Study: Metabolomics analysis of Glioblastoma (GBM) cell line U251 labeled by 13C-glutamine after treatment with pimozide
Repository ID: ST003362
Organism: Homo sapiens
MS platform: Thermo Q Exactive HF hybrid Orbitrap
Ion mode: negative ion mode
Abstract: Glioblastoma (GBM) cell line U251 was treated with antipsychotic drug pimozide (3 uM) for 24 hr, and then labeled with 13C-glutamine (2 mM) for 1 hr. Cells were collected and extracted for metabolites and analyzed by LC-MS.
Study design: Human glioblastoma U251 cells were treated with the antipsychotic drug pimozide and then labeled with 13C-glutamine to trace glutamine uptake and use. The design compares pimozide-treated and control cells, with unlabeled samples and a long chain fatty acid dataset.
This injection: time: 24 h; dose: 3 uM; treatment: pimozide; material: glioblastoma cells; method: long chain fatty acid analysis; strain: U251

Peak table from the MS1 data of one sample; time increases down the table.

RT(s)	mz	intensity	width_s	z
911	236.998	6.0e4	1	-
911	646.428	1.9e5	3	-
911	788.548	1.2e5	37	-
911	587.500	1.2e5	6	1
911	231.088	5.8e4	1	-
911	364.255	3.3e5	4	-
911	287.269	2.0e5	5	-
911	324.255	2.4e5	4	1
911	667.491	1.5e5	4	-
911	366.227	1.2e5	4	-
911	537.488	1.1e5	4	-
911	286.266	8.8e4	5	-
911	377.237	6.9e4	4	-
911	273.097	5.8e4	3	-
911	586.490	3.0e5	4	-
911	317.226	1.7e5	2	-
911	647.431	9.8e4	2	-
911	345.155	7.9e4	9	-
911	379.180	7.5e4	3	-
911	653.474	9.2e4	4	1
911	257.005	7.5e4	83	-
911	679.447	6.6e4	4	-
911	341.270	5.7e4	4	-
911	332.998	5.6e4	1	-
912	445.254	1.6e5	5	1
912	293.176	1.2e5	11	-
912	359.172	6.1e4	7	-
912	245.103	8.5e4	5	-
912	309.171	6.2e4	4	-
912	272.998	7.0e4	83	-
912	233.005	6.1e4	62	-
912	562.389	3.5e5	3	-
912	431.240	2.0e5	7	1
912	257.104	9.1e4	11	-
912	320.999	6.7e4	83	-
912	421.167	6.4e4	3	-
912	371.016	5.9e4	1	-
912	786.532	1.2e5	37	-
912	218.989	7.8e4	59	-
912	489.276	7.3e4	6	-
